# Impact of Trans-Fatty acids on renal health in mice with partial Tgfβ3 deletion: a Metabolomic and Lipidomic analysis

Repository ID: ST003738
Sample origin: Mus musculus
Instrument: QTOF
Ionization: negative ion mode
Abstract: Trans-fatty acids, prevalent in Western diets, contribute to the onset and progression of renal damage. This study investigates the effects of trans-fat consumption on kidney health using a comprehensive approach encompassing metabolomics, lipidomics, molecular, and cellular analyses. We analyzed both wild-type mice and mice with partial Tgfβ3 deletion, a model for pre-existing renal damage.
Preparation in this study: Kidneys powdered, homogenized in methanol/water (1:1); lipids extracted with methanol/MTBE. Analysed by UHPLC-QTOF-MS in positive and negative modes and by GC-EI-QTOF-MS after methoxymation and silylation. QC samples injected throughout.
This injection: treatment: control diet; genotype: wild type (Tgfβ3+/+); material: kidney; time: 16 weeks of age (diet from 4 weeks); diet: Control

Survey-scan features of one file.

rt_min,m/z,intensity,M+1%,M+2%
23.98,676.790,1.1e3,-,-
23.99,170.912,1.4e3,-,-
24.01,672.779,1.0e3,-,-
24.01,267.934,1.0e3,-,-
24.03,326.877,1.5e3,-,-
24.03,148.943,1.2e3,-,-
24.03,236.929,1.1e3,-,-
24.06,408.841,1.3e3,-,-
24.06,310.860,1.2e3,-,-
24.08,219.951,1.8e3,-,-
24.09,121.029,1.1e3,-,-
24.11,471.837,1.2e3,-,-
24.13,96.939,1.3e3,-,-
24.13,204.955,1.3e3,-,-
24.14,305.913,1.1e3,-,-
24.14,157.931,1.0e3,-,-
24.16,306.910,1.9e3,-,-
24.18,88.945,1.2e3,-,-
24.19,191.950,2.8e3,-,-
24.19,321.892,1.3e3,-,-
24.19,293.877,1.1e3,-,-
24.21,692.958,1.7e3,-,-
24.21,774.949,1.3e3,-,-
24.21,296.990,1.1e3,-,-
24.23,231.931,1.4e3,-,-
24.23,137.873,1.1e3,-,-
24.26,181.992,1.0e3,-,-
24.28,291.883,1.2e3,-,-
24.28,365.889,1.1e3,-,-
24.29,604.798,1.1e3,-,-
24.33,445.832,1.1e3,-,-
24.34,106.927,1.4e3,-,-
24.38,804.069,1.2e3,-,-
24.38,239.947,1.1e3,-,-
24.38,293.876,1.0e3,-,-
24.39,447.974,1.0e3,-,-
24.41,232.892,1.7e3,-,-
24.41,339.872,1.6e3,-,-
24.41,355.028,1.2e3,-,-
24.41,374.955,1.1e3,-,-
24.43,294.953,1.3e3,-,-
24.43,404.855,1.2e3,-,-
24.43,194.951,1.0e3,-,-
24.44,618.780,1.1e3,-,-
24.46,200.987,1.1e3,-,-
24.49,200.940,1.7e3,-,-
24.49,174.908,1.3e3,-,-
24.49,334.868,1.2e3,-,-
24.51,473.284,1.4e3,-,-
24.51,341.109,1.2e3,-,-
24.51,84.939,1.2e3,-,-
24.51,132.937,1.0e3,-,-
24.53,257.921,1.7e3,-,-
24.53,231.931,1.6e3,-,-
24.53,233.944,1.3e3,-,-
24.54,148.953,1.5e3,-,-
24.54,398.885,1.2e3,-,-
24.54,203.890,1.2e3,-,-
24.54,676.966,1.1e3,-,-
24.56,290.930,1.2e3,-,-
24.56,164.837,1.1e3,-,-
24.58,266.151,1.2e3,-,-
24.59,344.853,1.2e3,-,-
24.59,236.928,1.2e3,-,-
24.59,250.983,1.1e3,-,-
24.61,305.912,1.4e3,-,-
24.61,293.878,1.3e3,-,-
24.61,173.909,1.1e3,-,-
24.63,418.847,1.1e3,-,-
24.66,620.771,1.4e3,-,-
24.66,974.934,1.1e3,-,-
24.68,225.915,1.1e3,-,-
24.69,172.868,2.4e3,-,-
24.69,246.934,1.2e3,-,-
24.69,408.843,1.0e3,-,-
24.71,152.898,2.6e3,-,-
24.71,171.984,1.1e3,-,-
24.73,330.896,1.4e3,-,-
24.73,229.917,1.2e3,-,-
24.73,672.779,1.0e3,-,-
24.74,328.956,1.7e3,-,-
24.74,1019.957,1.0e3,-,-
24.76,375.951,1.5e3,-,-
24.76,290.928,1.2e3,-,-
24.76,447.976,1.2e3,-,-
24.76,56.944,1.0e3,-,-
24.78,61.989,1.1e3,-,-
24.79,129.976,1.2e3,-,-
24.79,544.818,1.1e3,-,-
24.81,334.868,1.3e3,-,-
24.81,233.946,1.0e3,-,-
24.81,550.799,1.0e3,-,-
24.84,219.951,1.8e3,-,-
24.84,194.951,1.7e3,-,-
24.84,231.989,1.5e3,-,-
24.84,151.893,1.5e3,-,-
24.84,321.891,1.5e3,-,-
24.84,276.894,1.2e3,-,-
24.84,552.794,1.1e3,-,-
24.84,474.192,1.1e3,-,-
24.86,269.131,1.1e3,-,-
24.88,118.897,1.4e3,-,-
24.88,178.911,1.3e3,-,-
24.88,974.934,1.2e3,-,-
24.88,524.849,1.1e3,-,-
24.88,194.898,1.1e3,-,-
24.88,470.839,1.0e3,-,-
24.88,890.951,1.0e3,-,-
24.89,276.902,1.3e3,-,-
24.89,560.978,1.1e3,-,-
24.91,116.986,1.5e3,-,-
24.91,165.041,1.1e3,-,-
24.91,186.979,1.0e3,-,-
24.93,257.920,1.7e3,-,-
24.93,88.945,1.3e3,-,-
24.93,170.911,1.0e3,-,-
24.94,166.867,1.1e3,-,-
24.94,233.944,1.1e3,-,-
24.96,258.931,1.5e3,-,-
24.96,680.789,1.1e3,-,-
24.98,353.858,1.7e3,-,-
24.98,458.862,1.2e3,-,-
24.99,339.872,1.6e3,-,-
24.99,248.881,1.3e3,-,-
24.99,122.895,1.3e3,-,-
24.99,393.172,1.0e3,-,-
25.01,339.987,1.3e3,-,-
25.01,459.003,1.2e3,-,-
25.01,295.990,1.1e3,-,-
25.03,488.830,1.4e3,-,-
25.03,754.076,1.2e3,-,-
25.03,290.930,1.1e3,-,-
25.04,184.920,1.7e3,-,-
25.04,344.979,1.1e3,-,-
25.04,173.910,1.0e3,-,-
25.06,375.951,1.5e3,-,-
25.06,470.833,1.1e3,-,-
25.06,201.893,1.1e3,-,-
25.08,250.981,1.2e3,-,-
25.09,392.880,1.3e3,-,-
25.09,291.884,1.2e3,-,-
25.09,814.098,1.1e3,-,-
25.09,256.933,1.0e3,-,-
25.11,219.951,1.6e3,-,-
25.11,328.956,1.4e3,-,-
25.11,128.899,1.1e3,-,-
25.11,489.828,1.0e3,-,-
25.11,452.848,1.0e3,-,-
25.13,181.992,1.4e3,-,-
25.14,232.892,1.4e3,-,-
25.14,267.934,1.0e3,-,-
25.16,166.922,1.2e3,-,-
25.18,439.891,1.0e3,-,-
25.19,742.955,1.4e3,-,-
25.19,462.976,1.1e3,-,-
25.19,676.789,1.1e3,-,-
25.19,164.837,1.1e3,-,-
25.23,121.029,1.2e3,-,-
25.23,239.947,1.1e3,-,-
25.23,304.983,1.1e3,-,-
25.23,672.955,1.0e3,-,-
25.26,276.895,1.3e3,-,-
25.26,266.151,1.0e3,-,-
25.28,995.939,2.1e3,-,-
25.28,186.980,1.1e3,-,-
25.29,439.816,1.1e3,-,-
25.29,56.943,1.1e3,-,-
25.29,292.888,1.0e3,-,-
25.31,470.835,1.0e3,-,-
25.34,233.929,1.1e3,-,-
25.34,224.988,1.0e3,-,-
25.38,305.863,2.3e3,-,-
25.38,573.789,1.2e3,-,-
25.38,706.959,1.0e3,-,-
25.39,269.131,1.4e3,-,-
25.39,824.946,1.3e3,-,-
25.39,310.860,1.3e3,-,-
25.39,290.930,1.1e3,-,-
25.39,473.840,1.1e3,-,-
25.39,170.912,1.1e3,-,-
25.39,840.953,1.0e3,-,-
25.41,606.038,1.4e3,-,-
25.41,122.976,1.3e3,-,-
25.41,372.901,1.2e3,-,-
25.43,373.954,2.5e3,-,-
25.43,680.057,1.5e3,-,-
25.43,305.913,1.3e3,-,-
25.43,148.946,1.3e3,-,-
25.43,295.989,1.3e3,-,-
25.43,1019.958,1.1e3,-,-
25.43,480.880,1.0e3,-,-
25.43,178.911,1.0e3,-,-
25.44,233.945,1.2e3,-,-
25.44,375.951,1.2e3,-,-
25.44,459.001,1.2e3,-,-
25.44,328.955,1.2e3,-,-
25.44,754.075,1.0e3,-,-
25.44,888.115,1.0e3,-,-
25.46,299.935,1.8e3,-,-
25.48,321.891,1.5e3,-,-
25.48,166.867,1.3e3,-,-
25.48,141.888,1.2e3,-,-
25.48,185.924,1.2e3,-,-
25.48,404.852,1.2e3,-,-
25.48,339.988,1.1e3,-,-
25.49,162.839,3.0e3,-,-
25.49,191.931,2.2e3,-,-
25.49,488.826,1.5e3,-,-
25.49,155.988,1.3e3,-,-
25.51,61.989,1.1e3,-,-
25.53,276.895,1.5e3,-,-
25.53,138.891,1.1e3,-,-
25.53,294.953,1.1e3,-,-
25.53,165.041,1.1e3,-,-
25.53,489.827,1.0e3,-,-
25.54,190.977,1.1e3,-,-
25.54,200.986,1.1e3,-,-
25.56,254.987,1.4e3,-,-
25.58,99.946,2.7e3,-,-
25.58,512.973,1.4e3,-,-
25.58,776.960,1.3e3,-,-
25.58,224.991,1.2e3,-,-
25.58,560.977,1.2e3,-,-
25.59,676.966,1.1e3,-,-
25.59,392.883,1.0e3,-,-
25.61,186.979,1.3e3,-,-
25.61,239.947,1.2e3,-,-
25.61,203.889,1.1e3,-,-
25.61,536.811,1.0e3,-,-
25.63,94.981,3.1e3,-,-
25.64,94.917,2.8e3,-,-
25.64,339.872,1.7e3,-,-
25.64,308.906,1.2e3,-,-
25.64,106.926,1.2e3,-,-
25.64,812.948,1.1e3,-,-
25.64,290.927,1.1e3,-,-
25.64,170.911,1.0e3,-,-
25.66,258.931,1.7e3,-,-
25.66,219.952,1.5e3,-,-
25.66,233.939,1.1e3,-,-
25.66,293.877,1.1e3,-,-
25.66,460.212,1.1e3,-,-
25.66,404.853,1.0e3,-,-
25.68,123.006,1.2e3,-,-
25.68,460.986,1.1e3,-,-
25.69,795.952,3.2e3,-,-
25.69,511.822,1.1e3,-,-
25.69,974.934,1.0e3,-,-
25.71,254.929,1.4e3,-,-
25.71,610.805,1.1e3,-,-
25.71,139.007,1.0e3,-,-
25.73,173.909,1.3e3,-,-
25.73,88.945,1.0e3,-,-
25.74,90.905,3.6e3,-,-
25.74,740.080,1.1e3,-,-
25.74,147.894,1.1e3,-,-
25.76,267.934,1.3e3,-,-
25.76,618.778,1.2e3,-,-
25.76,258.981,1.2e3,-,-
25.76,122.895,1.0e3,-,-
25.78,164.837,1.2e3,-,-
25.78,233.944,1.2e3,-,-
25.78,339.987,1.1e3,-,-
25.79,138.906,2.5e3,-,-
25.79,254.934,1.9e3,-,-
25.79,680.057,1.5e3,-,-
25.79,328.956,1.3e3,-,-
25.79,246.934,1.2e3,-,-
25.79,375.950,1.2e3,-,-
25.79,56.944,1.0e3,-,-
25.83,373.953,2.7e3,-,-
25.83,339.872,1.7e3,56,-
25.83,185.925,1.1e3,-,-
25.83,681.057,1.1e3,-,-
25.84,670.778,1.0e3,-,-
25.86,176.909,1.6e3,-,-
25.86,276.896,1.3e3,-,-
25.86,105.932,1.1e3,-,-
25.88,814.098,1.0e3,-,-
25.88,290.931,1.0e3,-,-
25.91,439.815,1.2e3,-,-
25.91,922.940,1.1e3,-,-
25.93,404.855,1.2e3,-,-
25.93,489.830,1.0e3,-,-
25.94,57.951,3.4e3,-,-
25.94,326.877,1.4e3,-,-
25.96,177.957,3.8e3,-,-
25.96,826.957,1.1e3,-,-
25.96,510.981,1.1e3,-,-
25.96,344.856,1.0e3,-,-
25.96,812.948,1.0e3,-,-
25.96,606.792,1.0e3,-,-
25.98,762.953,1.3e3,-,-
25.98,408.842,1.1e3,-,-
25.98,500.976,1.1e3,-,-
25.99,233.930,1.2e3,-,-
25.99,294.884,1.2e3,-,-
25.99,250.145,1.0e3,-,-
26.01,126.936,1.7e3,-,-
26.01,560.978,1.0e3,-,-
26.03,800.955,1.7e3,-,-
26.03,293.877,1.2e3,-,-
26.04,1047.937,1.5e3,-,-
26.04,122.895,1.3e3,-,-
26.04,129.976,1.2e3,-,-
26.04,674.957,1.1e3,-,-
26.06,186.979,1.2e3,-,-
26.06,166.922,1.2e3,-,-
26.06,924.938,1.1e3,-,-
26.08,474.192,1.0e3,-,-
26.09,224.907,1.2e3,-,-
26.11,202.938,2.9e3,-,-
26.11,203.941,1.7e3,-,-
26.11,525.773,1.3e3,-,-
26.11,178.910,1.2e3,-,-
26.11,608.803,1.1e3,-,-
26.13,297.827,1.2e3,-,-
26.13,398.884,1.1e3,-,-
26.13,550.798,1.1e3,-,-
26.13,432.182,1.0e3,-,-
26.14,638.957,1.2e3,-,-
26.14,56.964,1.1e3,-,-
26.16,303.882,1.3e3,-,-
26.16,591.767,1.1e3,-,-
26.18,84.938,1.1e3,-,-
26.19,219.951,1.6e3,-,-
26.19,480.815,1.1e3,-,-
26.19,740.080,1.0e3,-,-
26.21,151.892,1.7e3,-,-
26.21,754.075,1.2e3,-,-
26.21,200.986,1.2e3,-,-
26.21,89.918,1.1e3,-,-
26.23,393.894,1.3e3,-,-
26.23,533.020,1.3e3,-,-
26.23,339.988,1.2e3,-,-
26.23,459.002,1.1e3,-,-
26.24,328.955,1.4e3,-,-
26.24,1019.955,1.0e3,-,-
26.24,267.934,1.0e3,-,-
26.26,373.954,3.1e3,37,47
26.26,147.011,1.9e3,-,-
26.26,299.935,1.7e3,-,-
26.26,478.825,1.1e3,-,-
26.28,458.862,1.3e3,-,-
26.28,355.028,1.1e3,-,-
26.28,666.061,1.0e3,-,-
26.29,254.934,2.0e3,-,-
26.29,392.880,1.1e3,-,-
26.31,188.947,1.9e3,-,-
26.31,337.205,1.3e3,-,-
26.31,56.944,1.1e3,-,-
26.31,258.982,1.1e3,-,-
26.33,206.942,1.6e3,-,-
26.34,174.908,1.3e3,-,-
26.34,170.912,1.2e3,-,-
26.34,351.905,1.1e3,-,-
26.34,190.976,1.0e3,-,-
26.36,404.856,1.3e3,-,-
26.38,258.932,1.9e3,-,-
26.39,118.980,2.6e3,-,-
26.39,350.860,1.8e3,-,-
26.39,266.151,1.4e3,-,-
26.39,236.926,1.2e3,-,-
26.41,61.989,1.5e3,-,-
26.41,562.969,1.4e3,-,-
26.41,123.006,1.2e3,-,-
26.41,900.949,1.2e3,-,-
26.41,188.987,1.2e3,-,-
26.41,676.967,1.1e3,-,-
26.43,86.953,2.9e3,-,-
26.43,154.991,1.0e3,-,-
26.44,604.796,1.2e3,-,-
26.44,89.918,1.1e3,-,-
26.44,344.980,1.0e3,-,-
26.46,540.819,1.5e3,-,-
26.46,117.936,1.4e3,-,-
26.46,121.029,1.3e3,-,-
26.46,205.984,1.1e3,-,-
26.46,304.983,1.0e3,-,-
26.48,95.953,1.7e3,-,-
26.48,148.943,1.2e3,-,-
26.48,536.811,1.1e3,-,-
26.48,372.901,1.0e3,-,-
26.48,874.942,1.0e3,-,-
26.49,290.929,1.4e3,-,-
26.49,122.976,1.3e3,-,-
26.49,173.909,1.0e3,-,-
26.49,392.885,1.0e3,-,-
26.51,272.978,1.1e3,-,-
26.51,225.915,1.0e3,-,-
26.53,129.867,3.5e3,-,-
26.53,321.891,1.4e3,-,-
26.53,439.813,1.1e3,-,-
26.54,201.941,2.3e3,-,-
26.54,270.977,1.1e3,-,-
26.54,148.947,1.0e3,-,-
26.54,398.884,1.0e3,-,-
26.56,201.893,1.2e3,-,-
26.56,511.822,1.2e3,-,-
26.56,61.989,1.2e3,-,-
